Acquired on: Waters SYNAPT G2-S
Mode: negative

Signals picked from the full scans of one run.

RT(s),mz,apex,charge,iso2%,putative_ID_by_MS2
211,218.979,2.3e3,-,-,
216,137.024,1.2e4,-,-,
216,389.770,2.5e3,-,-,
216,362.164,2.1e3,-,-,
220,383.170,1.0e4,-,-,
220,373.150,8.6e3,-,-,
220,485.167,7.2e3,-,-,
220,134.895,3.9e3,-,-,
220,247.839,3.2e3,-,-,
220,248.096,2.8e3,-,-,
225,187.098,1.3e5,-,-,
225,254.140,4.5e4,1,-,
225,125.097,1.8e4,-,-,
225,374.089,1.2e4,-,-,
225,389.145,1.2e4,-,-,
225,329.029,9.1e3,-,-,
225,321.155,5.9e3,1,-,
225,354.065,5.4e3,-,-,
225,287.022,4.9e3,-,-,
225,348.148,4.4e3,-,-,
225,282.135,3.8e3,-,-,
225,236.093,3.4e3,-,-,
225,354.989,2.8e3,-,-,
225,322.128,2.1e3,-,-,
225,232.995,2.0e3,-,-,
228,268.065,5.5e4,1,6,
228,291.000,2.9e4,1,9,C10H11O6S2-
228,211.043,1.0e4,1,-,
228,252.034,9.5e3,-,-,
228,383.044,8.3e3,-,-,
228,256.155,6.5e3,-,-,
228,381.101,6.0e3,-,-,
228,358.840,5.0e3,-,-,
228,505.099,5.0e3,-,-,
228,245.139,4.2e3,-,-,
228,172.077,3.9e3,-,-,
228,388.014,3.1e3,-,-,
228,380.823,2.8e3,-,-,
233,387.166,1.3e4,-,-,
233,447.129,6.3e3,-,-,
